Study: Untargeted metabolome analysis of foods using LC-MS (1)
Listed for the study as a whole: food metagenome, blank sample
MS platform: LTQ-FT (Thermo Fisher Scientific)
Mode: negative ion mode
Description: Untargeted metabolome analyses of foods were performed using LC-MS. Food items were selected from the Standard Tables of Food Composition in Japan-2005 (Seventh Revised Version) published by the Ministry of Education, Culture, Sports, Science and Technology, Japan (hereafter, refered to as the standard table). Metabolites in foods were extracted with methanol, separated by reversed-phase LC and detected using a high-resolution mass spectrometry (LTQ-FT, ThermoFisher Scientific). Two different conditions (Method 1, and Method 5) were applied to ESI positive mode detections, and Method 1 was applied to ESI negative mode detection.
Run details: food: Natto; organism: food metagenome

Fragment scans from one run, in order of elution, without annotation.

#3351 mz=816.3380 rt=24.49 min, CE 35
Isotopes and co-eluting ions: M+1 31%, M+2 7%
403.384: 0.03
683.415: 0.14
684.467: 0.05
701.362: 0.09
702.386: 0.03
768.381: 0.02
780.379: 0.07
781.375: 0.03
798.416: 1.00
799.389: 0.48

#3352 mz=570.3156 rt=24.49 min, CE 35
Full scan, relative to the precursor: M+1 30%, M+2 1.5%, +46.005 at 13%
189.068: 0.07
275.141: 0.17
370.355: 0.06
387.297: 0.58
388.282: 0.07
405.287: 0.15
526.441: 0.14
528.447: 0.19
552.657: 0.19
553.354: 1.00

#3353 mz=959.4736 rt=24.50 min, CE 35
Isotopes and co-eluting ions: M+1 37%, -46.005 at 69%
756.440: 0.17
809.784: 0.05
879.763: 0.07
897.969: 0.07
915.561: 0.16
917.624: 0.07
923.457: 0.09
940.835: 0.14
941.542: 1.00
942.393: 0.05

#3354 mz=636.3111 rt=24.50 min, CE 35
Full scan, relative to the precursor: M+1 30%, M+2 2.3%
340.324: 0.12
461.399: 0.11
549.452: 0.32
576.446: 0.06
594.559: 0.32
602.362: 0.07
606.445: 1.00
617.467: 0.19
618.384: 0.61
619.377: 0.29

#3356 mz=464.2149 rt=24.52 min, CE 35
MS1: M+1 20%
144.972: 0.06
166.038: 0.06
179.094: 0.20
183.992: 0.19
217.153: 0.07
274.262: 0.06
278.220: 0.07
318.207: 1.00
420.259: 0.19
446.235: 0.41

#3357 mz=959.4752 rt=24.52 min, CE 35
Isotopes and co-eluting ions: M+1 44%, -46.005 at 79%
569.497: 0.05
624.149: 0.06
702.564: 0.07
756.329: 0.05
826.258: 0.05
871.558: 0.06
897.499: 0.07
915.603: 0.06
923.251: 0.24
941.352: 1.00

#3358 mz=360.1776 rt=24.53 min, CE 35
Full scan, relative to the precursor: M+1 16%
118.043: 0.05
127.989: 0.04
167.047: 0.05
241.206: 0.25
259.172: 0.57
298.221: 1.00
315.202: 0.13
316.297: 0.15
341.156: 0.60
342.250: 0.80

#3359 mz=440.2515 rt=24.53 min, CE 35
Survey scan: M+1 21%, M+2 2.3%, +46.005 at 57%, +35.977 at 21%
127.038: 0.04
198.236: 0.07
206.106: 0.05
224.179: 0.17
242.176: 0.46
276.154: 0.17
294.273: 1.00
396.465: 0.06
422.309: 0.44
423.361: 0.04

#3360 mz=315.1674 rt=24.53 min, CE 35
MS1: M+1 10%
184.119: 0.02
201.129: 0.02
226.082: 1.00
271.258: 0.02
281.208: 0.05
298.282: 0.16

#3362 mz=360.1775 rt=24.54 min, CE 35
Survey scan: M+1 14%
118.048: 0.04
127.988: 0.04
167.119: 0.06
241.142: 0.23
259.118: 0.58
298.326: 1.00
315.249: 0.09
316.281: 0.18
341.231: 0.44
342.245: 0.83

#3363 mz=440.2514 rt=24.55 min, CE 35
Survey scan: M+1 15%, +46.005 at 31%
126.946: 0.04
198.187: 0.11
206.132: 0.07
224.183: 0.18
242.196: 0.51
276.203: 0.18
294.250: 1.00
396.370: 0.05
422.264: 0.44
423.289: 0.05

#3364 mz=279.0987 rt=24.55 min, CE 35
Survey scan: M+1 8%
95.897: 0.03
114.924: 0.07
147.011: 0.03
163.099: 0.10
164.071: 1.00
235.102: 0.59
243.043: 0.08
261.095: 0.30

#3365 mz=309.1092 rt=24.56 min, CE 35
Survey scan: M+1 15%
128.048: 0.02
180.091: 0.06
291.108: 1.00

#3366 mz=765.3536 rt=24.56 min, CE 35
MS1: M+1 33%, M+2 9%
530.220: 0.05
591.466: 0.03
705.054: 0.03
723.432: 0.02
747.398: 1.00
748.474: 0.03

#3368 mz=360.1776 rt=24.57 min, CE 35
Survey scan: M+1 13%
117.963: 0.04
127.929: 0.04
167.009: 0.05
241.193: 0.25
259.116: 0.60
298.192: 1.00
315.239: 0.04
316.170: 0.17
341.369: 0.24
342.269: 0.70

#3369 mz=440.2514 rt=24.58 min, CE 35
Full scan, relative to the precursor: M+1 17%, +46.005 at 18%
126.996: 0.05
198.215: 0.08
206.071: 0.08
224.149: 0.20
242.112: 0.47
276.298: 0.14
294.262: 1.00
396.299: 0.07
422.298: 0.40
423.326: 0.05

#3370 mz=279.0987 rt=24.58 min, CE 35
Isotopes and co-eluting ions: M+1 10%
95.941: 0.03
114.951: 0.06
147.045: 0.03
163.017: 0.09
163.995: 1.00
235.089: 0.58
243.031: 0.08
261.147: 0.29

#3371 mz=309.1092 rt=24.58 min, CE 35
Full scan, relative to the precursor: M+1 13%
128.019: 0.03
180.012: 0.06
291.088: 1.00

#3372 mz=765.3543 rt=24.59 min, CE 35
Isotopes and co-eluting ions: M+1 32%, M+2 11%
530.287: 0.04
747.385: 1.00

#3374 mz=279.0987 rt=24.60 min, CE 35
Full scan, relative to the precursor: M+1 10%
95.925: 0.03
114.895: 0.07
147.083: 0.04
163.066: 0.10
164.029: 1.00
217.168: 0.02
235.113: 0.57
243.129: 0.08
261.142: 0.33

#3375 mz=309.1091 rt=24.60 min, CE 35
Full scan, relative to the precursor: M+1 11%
127.981: 0.03
180.162: 0.06
291.117: 1.00

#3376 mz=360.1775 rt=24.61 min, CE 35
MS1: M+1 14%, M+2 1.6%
241.142: 0.36
242.204: 0.08
259.147: 0.65
260.171: 0.19
298.222: 1.00
299.314: 0.40
316.155: 0.20
317.289: 0.08
342.158: 0.90
343.232: 0.32

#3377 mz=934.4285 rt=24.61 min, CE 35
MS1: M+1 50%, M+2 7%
718.379: 0.09
797.338: 0.13
815.398: 1.00
833.435: 0.45
872.453: 0.40
873.448: 0.42
890.487: 0.79
899.411: 0.13
916.357: 0.84
917.385: 0.84

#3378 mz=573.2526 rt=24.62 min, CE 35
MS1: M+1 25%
369.241: 0.09
426.422: 0.06
444.410: 0.02
528.311: 0.05
529.432: 0.03
537.303: 0.08
554.506: 0.21
555.371: 1.00

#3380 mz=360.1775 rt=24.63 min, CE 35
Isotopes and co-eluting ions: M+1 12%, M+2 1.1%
117.983: 0.05
241.145: 0.30
242.200: 0.05
259.196: 0.58
260.269: 0.08
298.235: 1.00
299.298: 0.21
316.218: 0.18
342.153: 0.93
343.244: 0.17

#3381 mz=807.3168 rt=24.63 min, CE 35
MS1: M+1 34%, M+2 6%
660.327: 0.05
677.431: 0.06
678.415: 0.04
762.317: 0.03
763.503: 0.03
789.387: 1.00

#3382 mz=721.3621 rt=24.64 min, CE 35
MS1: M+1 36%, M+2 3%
605.319: 0.12
606.497: 0.09
617.200: 0.10
676.416: 0.11
677.469: 0.09
685.319: 0.05
691.442: 0.06
702.538: 0.45
703.382: 1.00
704.389: 0.08

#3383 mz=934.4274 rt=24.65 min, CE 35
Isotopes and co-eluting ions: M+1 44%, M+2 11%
797.424: 0.22
815.424: 1.00
833.446: 0.58
872.453: 0.37
873.503: 0.40
890.556: 0.92
898.960: 0.10
915.740: 0.21
916.455: 0.88
917.502: 0.89

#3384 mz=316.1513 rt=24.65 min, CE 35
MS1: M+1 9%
127.973: 0.08
187.111: 0.09
200.066: 0.07
201.132: 0.06
223.153: 0.11
226.165: 0.16
254.274: 0.09
272.309: 0.14
286.204: 0.96
298.211: 1.00

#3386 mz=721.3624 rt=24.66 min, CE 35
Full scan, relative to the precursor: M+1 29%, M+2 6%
445.473: 0.06
477.348: 0.04
605.301: 0.07
606.398: 0.07
617.210: 0.05
676.386: 0.09
677.444: 0.06
702.447: 0.28
703.408: 1.00
704.523: 0.05

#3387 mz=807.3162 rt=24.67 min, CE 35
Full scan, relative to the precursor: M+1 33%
660.353: 0.05
677.427: 0.05
678.436: 0.03
762.430: 0.02
789.310: 1.00

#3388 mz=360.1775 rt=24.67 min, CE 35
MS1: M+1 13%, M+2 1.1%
117.987: 0.06
127.998: 0.04
241.175: 0.29
259.143: 0.58
260.277: 0.08
298.244: 1.00
299.233: 0.17
316.148: 0.18
342.134: 0.88
343.160: 0.15

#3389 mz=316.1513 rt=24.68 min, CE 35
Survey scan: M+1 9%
128.051: 0.09
187.090: 0.07
200.151: 0.06
223.206: 0.08
226.122: 0.06
229.159: 0.20
254.278: 0.12
272.250: 0.11
286.215: 1.00
298.185: 0.99

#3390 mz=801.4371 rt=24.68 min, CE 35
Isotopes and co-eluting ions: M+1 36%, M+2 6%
256.240: 0.15
580.129: 0.13
580.757: 0.15
672.568: 0.13
686.514: 0.17
757.417: 0.50
758.302: 0.15
771.441: 0.23
783.277: 1.00
784.530: 0.15

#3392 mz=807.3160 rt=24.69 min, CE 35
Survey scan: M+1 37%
660.352: 0.05
677.350: 0.09
678.450: 0.04
762.351: 0.03
789.326: 1.00

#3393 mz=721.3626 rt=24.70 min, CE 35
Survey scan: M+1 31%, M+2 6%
445.378: 0.05
605.366: 0.08
606.467: 0.06
676.613: 0.11
677.534: 0.08
685.425: 0.04
691.023: 0.04
702.420: 0.28
703.461: 1.00
704.460: 0.06

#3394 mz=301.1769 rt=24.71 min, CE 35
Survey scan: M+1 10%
213.140: 0.03
257.142: 1.00

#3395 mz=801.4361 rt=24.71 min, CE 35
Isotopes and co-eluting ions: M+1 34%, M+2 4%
668.747: 0.29
686.450: 0.36
730.269: 0.38
737.382: 0.24
753.380: 0.24
757.376: 1.00
771.229: 0.33
782.871: 0.55
783.669: 0.92
784.493: 0.30

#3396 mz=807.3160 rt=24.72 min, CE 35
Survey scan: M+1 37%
660.332: 0.05
678.409: 0.08
763.532: 0.03
789.358: 1.00
790.336: 0.34

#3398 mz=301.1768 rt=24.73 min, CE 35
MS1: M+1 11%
257.178: 1.00

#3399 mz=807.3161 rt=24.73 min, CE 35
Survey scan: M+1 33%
660.391: 0.04
677.633: 0.03
678.424: 0.08
679.365: 0.02
763.396: 0.03
789.393: 1.00
790.336: 0.29

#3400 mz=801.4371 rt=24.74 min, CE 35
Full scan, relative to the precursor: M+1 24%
329.035: 0.06
491.319: 0.06
557.513: 0.06
603.476: 0.06
757.444: 0.17
759.861: 0.11
765.451: 0.09
766.493: 0.06
783.488: 1.00
784.454: 0.18

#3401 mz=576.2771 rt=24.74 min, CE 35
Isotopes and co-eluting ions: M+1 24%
346.312: 0.04
513.323: 0.23
514.277: 0.14
531.296: 0.81
532.289: 0.31
539.174: 0.07
540.329: 0.04
545.302: 0.05
557.293: 1.00
558.253: 0.52

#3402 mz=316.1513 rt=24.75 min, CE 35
103.992: 0.05
200.096: 0.04
229.256: 0.19
253.145: 0.03
254.203: 0.09
271.180: 0.03
272.273: 0.06
281.109: 0.03
286.173: 1.00
298.163: 0.34

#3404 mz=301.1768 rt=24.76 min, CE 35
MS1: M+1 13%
213.175: 0.03
257.177: 1.00

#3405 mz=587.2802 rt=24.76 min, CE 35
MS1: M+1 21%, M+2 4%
358.377: 0.03
438.377: 0.03
456.360: 0.25
542.381: 0.02
551.404: 0.03
552.430: 0.11
569.296: 1.00
570.358: 0.12

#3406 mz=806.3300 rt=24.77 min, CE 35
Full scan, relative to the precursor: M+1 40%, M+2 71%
333.205: 0.04
615.315: 0.14
633.334: 0.19
659.279: 0.10
677.453: 1.00
761.515: 0.09
762.464: 0.31
787.443: 0.11
788.466: 0.12
789.357: 0.12

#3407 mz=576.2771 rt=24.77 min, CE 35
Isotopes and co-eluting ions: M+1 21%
242.115: 0.04
428.284: 0.04
446.345: 0.05
513.234: 0.24
514.285: 0.12
531.268: 0.89
532.341: 0.23
539.311: 0.05
557.305: 1.00
558.260: 0.37

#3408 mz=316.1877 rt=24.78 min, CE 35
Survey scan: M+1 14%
103.982: 0.06
211.248: 0.02
229.151: 0.20
254.274: 0.09
272.262: 0.05
281.158: 0.02
286.251: 1.00
298.156: 0.33

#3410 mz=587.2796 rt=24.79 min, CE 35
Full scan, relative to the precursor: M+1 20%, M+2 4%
358.185: 0.04
438.219: 0.03
456.254: 0.25
551.339: 0.03
552.312: 0.10
569.278: 1.00
570.395: 0.11

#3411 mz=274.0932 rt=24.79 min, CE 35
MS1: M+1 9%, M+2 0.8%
88.866: 1.00
99.922: 0.05
142.007: 0.22
154.072: 0.08
166.056: 0.19
184.006: 0.13
202.052: 0.24
230.178: 0.16
232.148: 0.82
256.199: 0.11

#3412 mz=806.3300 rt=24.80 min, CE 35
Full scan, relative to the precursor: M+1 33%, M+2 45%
333.192: 0.05
615.299: 0.12
633.462: 0.19
659.392: 0.09
677.386: 1.00
761.417: 0.09
762.459: 0.33
787.441: 0.08
788.493: 0.11
789.499: 0.13

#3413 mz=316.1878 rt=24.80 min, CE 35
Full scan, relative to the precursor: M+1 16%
103.933: 0.04
229.209: 0.24
272.227: 0.04
285.202: 0.03
286.250: 1.00
298.177: 0.30

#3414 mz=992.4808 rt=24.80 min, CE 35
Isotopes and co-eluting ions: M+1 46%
618.420: 0.04
845.558: 0.08
863.465: 0.03
974.440: 1.00

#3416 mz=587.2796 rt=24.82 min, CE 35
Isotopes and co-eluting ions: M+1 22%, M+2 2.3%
358.281: 0.05
438.265: 0.03
456.338: 0.30
551.342: 0.04
552.425: 0.13
568.728: 0.09
569.374: 1.00
570.398: 0.11

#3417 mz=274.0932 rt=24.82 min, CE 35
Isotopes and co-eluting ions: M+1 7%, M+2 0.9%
112.008: 0.03
141.984: 0.23
153.957: 0.12
165.942: 0.16
184.043: 0.16
202.100: 0.22
230.175: 0.16
232.052: 1.00
244.185: 0.06
256.115: 0.11

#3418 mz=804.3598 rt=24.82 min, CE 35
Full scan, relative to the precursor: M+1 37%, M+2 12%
333.257: 0.04
615.334: 0.12
633.453: 0.19
659.366: 0.08
677.402: 1.00
761.341: 0.09
762.357: 0.32
787.466: 0.08
788.346: 0.09
789.362: 0.12

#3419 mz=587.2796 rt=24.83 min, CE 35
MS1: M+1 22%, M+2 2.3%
358.268: 0.04
438.242: 0.02
456.284: 0.30
457.259: 0.05
551.311: 0.03
552.317: 0.11
553.313: 0.03
569.348: 1.00
570.350: 0.46
571.436: 0.02

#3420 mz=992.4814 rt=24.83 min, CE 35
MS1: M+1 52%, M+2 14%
618.340: 0.04
845.478: 0.09
863.558: 0.03
974.503: 1.00

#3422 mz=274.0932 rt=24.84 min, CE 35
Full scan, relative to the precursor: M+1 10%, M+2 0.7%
88.938: 1.00
99.998: 0.06
141.945: 0.18
154.027: 0.15
165.983: 0.15
184.116: 0.13
202.092: 0.30
230.180: 0.18
232.028: 0.77
256.124: 0.11

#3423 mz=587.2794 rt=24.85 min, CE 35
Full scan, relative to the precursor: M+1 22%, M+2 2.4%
358.201: 0.03
438.240: 0.03
456.252: 0.30
457.274: 0.05
551.516: 0.03
552.341: 0.11
553.336: 0.04
569.330: 1.00
570.299: 0.39
571.405: 0.03

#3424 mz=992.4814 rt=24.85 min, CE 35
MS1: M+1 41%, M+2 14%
618.302: 0.05
845.465: 0.08
863.525: 0.03
974.502: 1.00

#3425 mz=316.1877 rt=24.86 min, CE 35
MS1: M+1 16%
103.980: 0.03
229.154: 0.21
254.202: 0.09
272.281: 0.03
286.180: 1.00
298.174: 0.14

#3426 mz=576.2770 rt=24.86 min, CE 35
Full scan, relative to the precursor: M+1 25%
428.290: 0.05
446.332: 0.05
513.203: 0.20
514.300: 0.14
531.274: 0.85
532.285: 0.28
539.310: 0.05
545.239: 0.05
557.305: 1.00
558.254: 0.39

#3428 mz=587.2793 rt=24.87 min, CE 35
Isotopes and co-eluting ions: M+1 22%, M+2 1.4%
358.246: 0.03
438.289: 0.03
456.287: 0.31
457.381: 0.06
551.539: 0.03
552.362: 0.10
553.371: 0.04
569.388: 1.00
570.352: 0.38
571.424: 0.03

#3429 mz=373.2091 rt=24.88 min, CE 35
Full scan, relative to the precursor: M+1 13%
240.979: 0.02
242.088: 0.02
258.264: 0.05
286.198: 0.42
311.222: 0.36
329.370: 0.09
338.204: 0.09
343.236: 1.00
355.195: 0.42
356.177: 0.06

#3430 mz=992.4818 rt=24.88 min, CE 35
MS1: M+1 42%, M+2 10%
618.391: 0.05
845.478: 0.09
846.549: 0.04
863.516: 0.04
974.485: 1.00
975.501: 0.54

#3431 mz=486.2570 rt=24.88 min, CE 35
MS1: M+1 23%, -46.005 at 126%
227.157: 0.03
340.308: 0.06
357.278: 0.19
367.190: 0.03
370.312: 0.04
371.363: 0.05
385.372: 0.18
442.231: 1.00
456.407: 0.05
468.320: 0.71

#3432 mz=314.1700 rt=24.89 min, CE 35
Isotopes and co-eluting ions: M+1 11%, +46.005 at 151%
103.986: 0.06
227.105: 0.11
240.235: 0.21
252.193: 0.12
266.260: 0.03
270.174: 0.11
284.173: 1.00
296.224: 0.03

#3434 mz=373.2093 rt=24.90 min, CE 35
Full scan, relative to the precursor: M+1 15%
224.126: 0.03
242.113: 0.02
258.266: 0.05
286.208: 0.40
311.359: 0.40
329.373: 0.09
338.247: 0.09
343.239: 1.00
355.206: 0.42
356.191: 0.05

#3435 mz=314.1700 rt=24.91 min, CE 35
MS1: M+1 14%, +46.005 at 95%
103.996: 0.04
116.060: 0.02
227.177: 0.12
240.142: 0.20
252.186: 0.11
266.200: 0.03
270.216: 0.15
284.144: 1.00
296.197: 0.04

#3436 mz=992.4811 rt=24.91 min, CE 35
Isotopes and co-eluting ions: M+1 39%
618.370: 0.04
845.479: 0.09
846.533: 0.05
863.530: 0.04
957.459: 0.02
974.495: 1.00
975.481: 0.49

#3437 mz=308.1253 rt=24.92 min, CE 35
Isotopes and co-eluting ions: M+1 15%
103.980: 0.02
221.087: 0.35
246.230: 0.19
260.199: 0.02
264.206: 0.05
278.142: 1.00
290.165: 0.08

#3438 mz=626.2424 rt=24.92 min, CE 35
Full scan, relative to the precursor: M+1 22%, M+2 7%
435.277: 0.10
453.318: 0.15
479.321: 0.21
497.279: 1.00
508.263: 0.07
581.219: 0.06
582.334: 0.34
595.313: 0.08
607.320: 0.22
608.329: 0.27

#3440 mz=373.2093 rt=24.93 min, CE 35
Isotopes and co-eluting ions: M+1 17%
224.151: 0.02
242.112: 0.03
258.274: 0.05
286.241: 0.40
311.279: 0.34
329.289: 0.09
338.136: 0.06
343.236: 1.00
355.232: 0.43
356.215: 0.03

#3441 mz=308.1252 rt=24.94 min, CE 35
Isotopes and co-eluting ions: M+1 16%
221.164: 0.34
246.138: 0.16
264.215: 0.05
278.134: 1.00
290.179: 0.09

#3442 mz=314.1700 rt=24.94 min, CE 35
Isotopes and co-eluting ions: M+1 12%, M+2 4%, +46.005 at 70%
104.011: 0.05
116.028: 0.03
227.144: 0.12
240.238: 0.24
252.251: 0.12
266.212: 0.03
270.262: 0.22
284.150: 1.00
296.250: 0.02

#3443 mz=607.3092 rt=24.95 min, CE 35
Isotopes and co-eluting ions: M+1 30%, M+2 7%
459.268: 0.05
589.285: 1.00

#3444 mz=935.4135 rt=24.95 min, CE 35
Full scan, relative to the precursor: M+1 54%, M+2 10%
798.492: 0.03
816.440: 0.05
873.457: 0.05
899.385: 0.06
900.380: 0.05
917.340: 1.00
918.472: 0.03

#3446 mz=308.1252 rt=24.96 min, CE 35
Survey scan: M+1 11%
221.153: 0.32
246.225: 0.16
264.211: 0.04
278.150: 1.00
290.159: 0.09

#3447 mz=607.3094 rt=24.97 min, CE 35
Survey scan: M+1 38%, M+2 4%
459.363: 0.05
589.286: 1.00

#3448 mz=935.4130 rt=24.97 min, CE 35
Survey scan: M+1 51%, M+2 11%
798.464: 0.05
815.527: 0.03
816.476: 0.04
873.516: 0.06
891.519: 0.03
899.411: 0.07
900.456: 0.07
916.749: 0.10
917.407: 1.00
918.486: 0.05

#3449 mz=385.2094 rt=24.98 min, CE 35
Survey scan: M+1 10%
171.066: 0.03
284.194: 0.04
341.210: 1.00

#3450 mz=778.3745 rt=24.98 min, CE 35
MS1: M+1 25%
585.397: 0.21
629.352: 0.12
647.507: 0.10
673.376: 0.07
690.368: 0.13
691.501: 0.15
704.549: 0.16
734.372: 1.00
748.404: 0.19
760.541: 0.16

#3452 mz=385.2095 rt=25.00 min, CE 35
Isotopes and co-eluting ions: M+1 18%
171.074: 0.03
284.235: 0.04
341.232: 1.00

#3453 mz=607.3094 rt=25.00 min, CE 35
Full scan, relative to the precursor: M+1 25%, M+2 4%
459.299: 0.03
589.305: 1.00

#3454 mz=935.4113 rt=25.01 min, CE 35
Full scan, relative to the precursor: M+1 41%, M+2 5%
816.441: 0.04
873.584: 0.03
899.466: 0.06
900.362: 0.05
917.399: 1.00
918.444: 0.03

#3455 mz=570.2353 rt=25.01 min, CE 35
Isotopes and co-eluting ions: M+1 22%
526.284: 1.00
551.378: 0.04
552.304: 0.06
553.409: 0.02

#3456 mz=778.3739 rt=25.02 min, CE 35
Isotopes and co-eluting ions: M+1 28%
585.399: 0.18
629.446: 0.12
647.392: 0.11
673.399: 0.07
690.450: 0.11
691.481: 0.14
704.434: 0.17
734.406: 1.00
748.478: 0.20
760.491: 0.20

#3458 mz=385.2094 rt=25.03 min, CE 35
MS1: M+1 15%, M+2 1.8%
171.081: 0.04
284.187: 0.04
341.207: 1.00

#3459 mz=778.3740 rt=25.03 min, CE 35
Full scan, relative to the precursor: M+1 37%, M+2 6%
585.325: 0.19
629.420: 0.15
647.425: 0.12
673.385: 0.09
690.370: 0.10
691.509: 0.15
704.558: 0.16
734.388: 1.00
748.514: 0.18
760.393: 0.23

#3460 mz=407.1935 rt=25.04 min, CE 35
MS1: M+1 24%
130.979: 0.03
278.227: 0.06
292.179: 1.00
362.333: 0.02
388.272: 0.07
389.221: 0.40

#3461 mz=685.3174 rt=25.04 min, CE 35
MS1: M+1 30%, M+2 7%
640.498: 0.02
641.437: 0.03
667.344: 1.00

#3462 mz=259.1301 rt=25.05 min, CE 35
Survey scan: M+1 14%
127.985: 0.06
130.031: 0.08
153.000: 0.02
167.051: 0.05
211.009: 0.03
215.131: 0.10
241.213: 1.00

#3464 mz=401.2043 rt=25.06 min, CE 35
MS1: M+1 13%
127.922: 0.04
199.107: 0.11
201.051: 0.13
285.256: 0.03
286.309: 0.09
312.272: 0.08
339.387: 0.03
357.157: 0.05
371.269: 0.03
383.249: 1.00

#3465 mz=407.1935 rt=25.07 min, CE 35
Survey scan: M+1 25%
259.140: 0.02
278.132: 0.05
292.182: 1.00
388.323: 0.04
389.206: 0.33

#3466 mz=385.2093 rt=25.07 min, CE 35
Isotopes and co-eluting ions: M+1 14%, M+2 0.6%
171.012: 0.06
284.262: 0.06
285.275: 0.02
341.241: 1.00
342.229: 0.73

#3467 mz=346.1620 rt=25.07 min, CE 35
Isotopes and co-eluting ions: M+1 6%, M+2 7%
128.014: 0.57
187.026: 0.25
217.199: 1.00
230.231: 0.14
231.243: 0.09
284.117: 0.09
301.208: 0.44
302.213: 0.18
311.193: 0.10
328.295: 0.74

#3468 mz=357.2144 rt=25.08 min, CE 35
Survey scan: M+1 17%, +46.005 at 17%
126.966: 0.24
144.993: 0.29
152.013: 0.19
167.145: 0.09
211.128: 1.00
224.265: 0.06
242.154: 0.06
268.152: 0.08
313.316: 0.35
339.207: 0.45

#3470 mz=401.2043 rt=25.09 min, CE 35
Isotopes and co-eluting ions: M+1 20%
128.007: 0.06
138.054: 0.02
199.115: 0.13
201.179: 0.12
270.097: 0.03
286.208: 0.06
312.219: 0.07
339.244: 0.03
357.353: 0.06
383.251: 1.00
